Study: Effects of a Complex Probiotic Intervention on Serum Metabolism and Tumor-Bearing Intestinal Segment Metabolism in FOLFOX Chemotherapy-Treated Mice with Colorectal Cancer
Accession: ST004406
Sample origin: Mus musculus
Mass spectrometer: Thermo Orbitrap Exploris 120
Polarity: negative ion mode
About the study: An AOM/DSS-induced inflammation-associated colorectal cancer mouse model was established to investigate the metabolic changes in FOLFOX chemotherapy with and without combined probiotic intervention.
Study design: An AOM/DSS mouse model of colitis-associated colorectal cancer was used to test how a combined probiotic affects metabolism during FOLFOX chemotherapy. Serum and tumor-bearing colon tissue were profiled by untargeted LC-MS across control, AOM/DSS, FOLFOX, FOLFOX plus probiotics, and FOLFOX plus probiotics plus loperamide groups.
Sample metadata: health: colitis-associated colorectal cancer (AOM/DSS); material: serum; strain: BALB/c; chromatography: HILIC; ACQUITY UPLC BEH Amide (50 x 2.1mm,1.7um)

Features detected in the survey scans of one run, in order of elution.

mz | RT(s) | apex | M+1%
947.502 | 99 | 3.3e5 | -
291.208 | 99 | 1.6e5 | -
1013.756 | 99 | 1.2e5 | -
606.326 | 99 | 1.2e5 | -
678.328 | 99 | 1.1e5 | -
929.759 | 100 | 2.4e5 | -
1012.259 | 100 | 2.4e5 | 69
1055.004 | 100 | 1.9e5 | 115
81.948 | 101 | 9.5e5 | -
137.035 | 101 | 7.9e5 | -
1106.013 | 101 | 2.8e5 | -
315.208 | 101 | 2.6e5 | -
786.998 | 101 | 2.2e5 | -
82.060 | 101 | 1.8e6 | -
259.012 | 101 | 1.8e6 | -
221.029 | 101 | 1.6e6 | -
655.423 | 101 | 1.3e6 | 53
579.388 | 101 | 1.1e6 | -
273.170 | 101 | 9.8e5 | -
137.986 | 101 | 9.6e5 | -
71.014 | 101 | 9.0e5 | -
163.840 | 101 | 5.9e5 | -
186.076 | 101 | 5.8e5 | -
296.098 | 101 | 5.1e5 | -
164.839 | 101 | 4.2e5 | -
116.035 | 101 | 3.3e5 | -
822.560 | 101 | 3.2e5 | -
105.019 | 101 | 2.6e5 | -
197.021 | 101 | 2.4e5 | -
361.200 | 101 | 2.3e5 | -
142.050 | 101 | 2.2e5 | -
443.255 | 101 | 1.9e5 | -
167.834 | 101 | 1.9e5 | -
74.024 | 102 | 1.4e6 | -
883.527 | 102 | 1.4e6 | 48
215.032 | 102 | 1.4e6 | -
287.089 | 102 | 1.3e6 | -
779.579 | 102 | 1.3e6 | 55
136.891 | 102 | 1.2e6 | -
761.536 | 102 | 1.1e6 | -
230.039 | 102 | 1.0e6 | -
317.123 | 102 | 9.6e5 | -
85.063 | 102 | 9.3e5 | -
817.596 | 102 | 7.9e5 | -
885.543 | 102 | 7.4e5 | -
165.837 | 102 | 7.0e5 | -
144.045 | 102 | 7.0e5 | -
818.596 | 102 | 6.9e5 | -
789.566 | 102 | 6.8e5 | -
715.571 | 102 | 6.7e5 | -
122.975 | 102 | 6.3e5 | -
777.565 | 102 | 6.1e5 | -
841.492 | 102 | 5.8e5 | -
778.569 | 102 | 5.7e5 | -
749.533 | 102 | 5.6e5 | -
226.995 | 102 | 5.5e5 | -
303.011 | 102 | 5.5e5 | -
217.029 | 102 | 5.4e5 | -
119.946 | 102 | 5.1e5 | -
332.075 | 102 | 4.9e5 | -
896.583 | 102 | 4.7e5 | -
874.663 | 102 | 4.5e5 | 60
794.531 | 102 | 4.4e5 | -
85.174 | 102 | 4.1e5 | -
289.086 | 102 | 3.9e5 | -
84.839 | 102 | 3.9e5 | -
157.061 | 102 | 3.9e5 | -
165.018 | 102 | 3.7e5 | -
857.512 | 102 | 3.6e5 | -
372.084 | 102 | 3.5e5 | -
807.612 | 102 | 3.2e5 | -
230.024 | 102 | 3.1e5 | -
229.011 | 102 | 3.1e5 | -
577.372 | 102 | 3.0e5 | -
119.034 | 102 | 2.9e5 | -
85.285 | 102 | 2.7e5 | -
305.008 | 102 | 2.5e5 | -
147.066 | 102 | 2.3e5 | -
82.282 | 103 | 9.1e5 | -
279.134 | 103 | 7.9e5 | -
790.568 | 103 | 7.8e5 | -
823.521 | 103 | 7.6e5 | 51
81.724 | 103 | 7.4e5 | -
839.495 | 103 | 7.2e5 | -
685.524 | 103 | 6.9e5 | -
421.112 | 103 | 6.4e5 | -
84.951 | 103 | 6.3e5 | -
838.481 | 103 | 6.2e5 | -
793.477 | 103 | 5.7e5 | 42
395.099 | 103 | 5.6e5 | -
75.008 | 103 | 4.9e5 | -
226.011 | 103 | 3.7e5 | -
884.620 | 103 | 3.0e5 | -
713.557 | 103 | 3.0e5 | -
440.176 | 103 | 2.6e5 | -
855.498 | 103 | 2.5e5 | -
380.173 | 103 | 2.5e5 | -
200.032 | 103 | 2.4e5 | -
82.393 | 103 | 2.2e5 | -
145.050 | 103 | 2.2e5 | -
112.015 | 103 | 2.0e5 | -
130.050 | 103 | 1.3e5 | -
762.539 | 103 | 1.9e6 | -
285.206 | 103 | 1.5e6 | 19
163.060 | 103 | 1.4e6 | -
373.149 | 103 | 1.4e6 | -
311.221 | 103 | 9.3e5 | 29
112.985 | 103 | 8.6e5 | -
822.509 | 103 | 7.1e5 | -
617.270 | 103 | 6.0e5 | 33
236.104 | 103 | 3.7e5 | -
80.391 | 103 | 3.7e5 | -
283.067 | 103 | 3.6e5 | -
81.836 | 103 | 2.9e5 | -
819.491 | 103 | 2.6e5 | -
251.095 | 103 | 2.5e5 | -
499.245 | 103 | 2.3e5 | -
127.948 | 103 | 2.2e5 | -
323.222 | 103 | 1.8e5 | -
244.082 | 103 | 1.6e5 | -
488.090 | 103 | 1.4e5 | -
787.594 | 104 | 1.9e6 | 44
871.687 | 104 | 1.4e6 | 53
275.103 | 104 | 7.8e5 | -
283.986 | 104 | 6.7e5 | -
605.298 | 104 | 5.9e5 | -
191.019 | 104 | 5.8e5 | -
861.546 | 104 | 5.5e5 | 36
869.670 | 104 | 4.4e5 | 54
227.043 | 104 | 4.3e5 | -
805.603 | 104 | 4.3e5 | -
806.604 | 104 | 4.2e5 | -
923.588 | 104 | 4.2e5 | -
405.203 | 104 | 3.5e5 | -
335.100 | 104 | 3.2e5 | -
320.152 | 104 | 2.7e5 | -
542.335 | 104 | 2.4e5 | -
163.039 | 104 | 2.4e5 | -
115.003 | 104 | 2.1e5 | -
485.090 | 104 | 2.1e5 | -
80.503 | 104 | 1.6e5 | -
415.159 | 105 | 1.3e6 | -
750.537 | 105 | 1.2e6 | -
775.593 | 105 | 1.2e6 | 47
293.174 | 105 | 1.1e6 | -
116.928 | 105 | 1.1e6 | -
223.075 | 105 | 1.0e6 | -
298.069 | 105 | 8.5e5 | -
131.034 | 105 | 3.9e5 | -
673.526 | 105 | 3.7e5 | -
300.066 | 105 | 3.2e5 | -
87.045 | 105 | 2.1e5 | -
844.660 | 105 | 1.6e5 | -
214.026 | 105 | 1.6e6 | -
84.732 | 105 | 1.5e6 | -
134.060 | 105 | 1.5e6 | -
180.033 | 105 | 1.3e6 | -
219.058 | 105 | 1.1e6 | -
878.599 | 105 | 7.2e5 | 64
216.024 | 105 | 6.2e5 | -
129.055 | 105 | 5.7e5 | -
139.092 | 105 | 4.7e5 | -
866.598 | 105 | 4.5e5 | -
835.511 | 105 | 4.5e5 | -
84.396 | 105 | 3.9e5 | -
594.377 | 105 | 3.7e5 | 39
84.843 | 105 | 3.5e5 | -
833.515 | 105 | 3.4e5 | -
744.561 | 105 | 3.4e5 | -
329.151 | 105 | 2.0e5 | -
762.507 | 105 | 1.5e5 | -
176.038 | 106 | 1.7e6 | -
182.075 | 106 | 1.4e6 | -
843.580 | 106 | 1.0e6 | -
189.058 | 106 | 1.0e6 | -
303.144 | 106 | 9.7e5 | -
181.086 | 106 | 9.6e5 | -
701.411 | 106 | 9.5e5 | 44
819.538 | 106 | 8.5e5 | -
721.381 | 106 | 8.2e5 | -
816.573 | 106 | 8.0e5 | 39
184.097 | 106 | 7.7e5 | -
963.605 | 106 | 5.3e5 | -
369.227 | 106 | 5.2e5 | -
859.555 | 106 | 3.8e5 | -
821.537 | 106 | 3.4e5 | -
574.344 | 106 | 3.1e5 | -
151.060 | 106 | 2.6e5 | -
610.406 | 106 | 2.6e5 | -
133.050 | 106 | 2.1e5 | -
857.671 | 106 | 1.5e5 | -
101.024 | 107 | 1.4e6 | -
317.159 | 107 | 6.4e5 | -
706.443 | 107 | 5.2e5 | -
99.008 | 107 | 4.9e5 | -
162.022 | 107 | 4.1e5 | -
208.060 | 107 | 4.0e5 | -
83.063 | 107 | 3.4e5 | -
628.322 | 107 | 2.9e5 | -
269.247 | 107 | 2.8e5 | -
552.308 | 107 | 2.5e5 | -
837.512 | 107 | 2.4e5 | -
660.303 | 107 | 2.2e5 | -
936.594 | 107 | 2.0e5 | -
518.359 | 107 | 1.8e5 | -
566.380 | 107 | 1.8e5 | -
629.319 | 107 | 1.3e6 | 30
616.468 | 107 | 8.2e5 | 46
572.347 | 107 | 7.5e5 | -
143.034 | 107 | 4.5e5 | -
429.240 | 107 | 4.3e5 | -
130.087 | 107 | 3.3e5 | -
473.144 | 107 | 3.1e5 | -
660.258 | 107 | 3.0e5 | -
187.097 | 107 | 2.9e5 | -
628.409 | 107 | 2.7e5 | -
654.230 | 107 | 2.3e5 | -
912.594 | 107 | 2.3e5 | -
272.087 | 107 | 2.3e5 | -
86.024 | 107 | 1.5e5 | -
841.568 | 107 | 1.4e5 | -
642.425 | 108 | 1.6e6 | 36
393.263 | 108 | 1.3e6 | 27
1101.656 | 108 | 1.0e6 | 86
528.307 | 108 | 8.8e5 | -
636.258 | 108 | 6.3e5 | -
632.264 | 108 | 5.8e5 | -
614.274 | 108 | 5.8e5 | -
177.040 | 108 | 5.7e5 | -
356.097 | 108 | 5.5e5 | -
151.039 | 108 | 5.3e5 | -
638.253 | 108 | 3.7e5 | -
975.569 | 108 | 3.6e5 | 73
536.385 | 108 | 3.4e5 | -
1121.628 | 108 | 3.2e5 | -
652.233 | 108 | 2.9e5 | -
327.231 | 108 | 2.6e5 | -
669.445 | 108 | 2.5e5 | -
145.013 | 108 | 2.4e5 | -
700.322 | 108 | 1.8e5 | -
365.232 | 109 | 1.6e6 | 22
1081.688 | 109 | 1.6e6 | 60
492.344 | 109 | 1.5e6 | 28
193.050 | 109 | 1.4e6 | -
94.980 | 109 | 1.3e6 | -
437.266 | 109 | 1.2e6 | -
616.291 | 109 | 1.1e6 | -
282.251 | 109 | 8.4e5 | -
618.289 | 109 | 7.7e5 | 29
640.334 | 109 | 7.0e5 | 29
796.367 | 109 | 6.6e5 | 58
634.261 | 109 | 5.7e5 | -
640.411 | 109 | 4.6e5 | 61
1125.713 | 109 | 4.5e5 | 46
435.250 | 109 | 4.4e5 | -
680.352 | 109 | 4.1e5 | -
116.972 | 109 | 3.7e5 | -
656.308 | 109 | 3.4e5 | -
643.308 | 109 | 3.4e5 | -
638.401 | 109 | 3.2e5 | -
1126.660 | 109 | 3.1e5 | 84
576.284 | 109 | 2.9e5 | -
119.016 | 109 | 2.8e5 | -
659.281 | 109 | 2.8e5 | -
865.649 | 109 | 2.6e5 | -
517.254 | 109 | 2.1e5 | -
607.378 | 109 | 1.9e5 | -
664.378 | 109 | 1.0e6 | 32
506.324 | 109 | 9.5e5 | -
514.305 | 109 | 8.9e5 | 30
146.965 | 109 | 8.6e5 | -
1105.741 | 109 | 7.5e5 | 49
792.336 | 109 | 5.5e5 | -
587.356 | 109 | 4.8e5 | -
182.081 | 109 | 4.2e5 | -
652.454 | 109 | 3.9e5 | -
889.697 | 109 | 3.6e5 | -
192.958 | 109 | 3.1e5 | -
987.675 | 109 | 2.4e5 | -
490.328 | 109 | 2.4e5 | -
147.029 | 109 | 2.1e5 | -
111.019 | 109 | 1.5e5 | -
1101.711 | 110 | 1.7e6 | 44
1073.625 | 110 | 1.6e6 | 63
538.350 | 110 | 1.6e6 | 23
544.315 | 110 | 1.4e6 | 30
433.234 | 110 | 9.7e5 | 20
614.394 | 110 | 8.8e5 | 39
201.025 | 110 | 8.5e5 | -
628.232 | 110 | 6.1e5 | -
1104.669 | 110 | 6.0e5 | -
664.452 | 110 | 5.6e5 | -
614.252 | 110 | 4.9e5 | -
179.988 | 110 | 3.8e5 | -
541.327 | 110 | 2.7e5 | -
678.334 | 110 | 2.4e5 | -
240.035 | 110 | 2.4e5 | -
149.045 | 110 | 2.2e5 | -
116.071 | 110 | 2.1e5 | -
985.655 | 110 | 2.1e5 | -
211.928 | 110 | 1.9e5 | -
171.055 | 110 | 1.2e5 | -
1053.658 | 111 | 1.8e6 | 50
273.169 | 111 | 1.8e6 | -
638.437 | 111 | 1.6e6 | 35
612.258 | 111 | 8.9e5 | -
217.061 | 111 | 5.8e5 | -
652.278 | 111 | 4.9e5 | -
97.040 | 111 | 4.5e5 | -
630.228 | 111 | 3.8e5 | -
571.335 | 111 | 3.5e5 | -
1100.699 | 111 | 3.3e5 | -
309.146 | 111 | 2.9e5 | -
736.332 | 111 | 2.6e5 | -
125.899 | 111 | 2.6e5 | -
622.369 | 111 | 2.5e5 | -
634.369 | 111 | 2.1e5 | -
237.060 | 111 | 1.9e5 | -
660.347 | 111 | 1.4e6 | 37
612.302 | 111 | 9.4e5 | -
636.303 | 111 | 7.8e5 | 28
588.258 | 111 | 7.8e5 | -
676.321 | 111 | 5.7e5 | 52
590.254 | 111 | 5.1e5 | -
636.420 | 111 | 4.4e5 | 35
262.059 | 111 | 4.0e5 | -
606.230 | 111 | 4.0e5 | -
526.291 | 111 | 3.9e5 | -
608.355 | 111 | 3.9e5 | 38
983.642 | 111 | 3.8e5 | -
564.329 | 111 | 3.7e5 | -
615.278 | 111 | 2.8e5 | -
570.337 | 111 | 2.4e5 | -
552.283 | 111 | 2.4e5 | -
277.216 | 111 | 2.4e5 | -
172.957 | 111 | 2.1e5 | -
655.251 | 111 | 2.1e5 | -
286.103 | 111 | 2.0e5 | -
205.159 | 111 | 2.0e5 | -
636.346 | 112 | 1.7e6 | 35
151.006 | 112 | 1.5e6 | -
231.076 | 112 | 8.7e5 | -
652.320 | 112 | 8.3e5 | 28
156.990 | 112 | 8.3e5 | -
409.234 | 112 | 8.0e5 | -
226.082 | 112 | 7.6e5 | -
1019.606 | 112 | 6.8e5 | 62
138.055 | 112 | 6.5e5 | -
123.901 | 112 | 5.1e5 | -
604.232 | 112 | 4.9e5 | -
628.278 | 112 | 4.4e5 | -
659.511 | 112 | 4.2e5 | 56
588.359 | 112 | 3.9e5 | -
113.024 | 112 | 3.7e5 | -
161.081 | 112 | 3.6e5 | -
325.088 | 112 | 3.5e5 | -
614.302 | 112 | 3.0e5 | -
134.865 | 112 | 2.8e5 | -
624.423 | 112 | 2.6e5 | -
712.331 | 112 | 2.6e5 | -
566.345 | 112 | 2.4e5 | -
630.274 | 112 | 2.1e5 | -
1099.633 | 113 | 8.4e5 | 88
155.001 | 113 | 7.7e5 | -
158.060 | 113 | 7.1e5 | -
630.372 | 113 | 6.7e5 | 35
995.606 | 113 | 6.6e5 | 62
1124.638 | 113 | 5.8e5 | -
253.216 | 113 | 5.7e5 | -
156.066 | 113 | 5.3e5 | -
450.298 | 113 | 5.0e5 | -
576.329 | 113 | 4.1e5 | -
613.381 | 113 | 4.0e5 | -
1043.605 | 113 | 3.6e5 | -
1123.628 | 113 | 3.1e5 | -
297.206 | 113 | 3.0e5 | -
494.323 | 113 | 3.0e5 | -
277.081 | 113 | 3.0e5 | -
109.040 | 113 | 3.0e5 | -
887.681 | 113 | 2.7e5 | -
528.284 | 113 | 2.5e5 | -
537.329 | 113 | 2.5e5 | -
803.589 | 113 | 2.4e5 | -
1067.679 | 113 | 2.1e5 | -
95.025 | 113 | 2.0e5 | -
218.005 | 113 | 1.9e5 | -
83.025 | 113 | 1.8e5 | -
639.322 | 113 | 1.4e5 | -
1121.681 | 113 | 1.9e6 | 63
628.322 | 113 | 1.3e6 | -
303.143 | 113 | 8.4e5 | -
552.329 | 113 | 8.0e5 | 36
460.281 | 113 | 7.1e5 | -
708.347 | 113 | 6.0e5 | -
598.370 | 113 | 4.9e5 | -
599.367 | 113 | 4.9e5 | -
235.972 | 113 | 4.1e5 | -
121.029 | 113 | 2.7e5 | -
1047.639 | 113 | 1.8e5 | -
197.092 | 113 | 1.5e5 | -
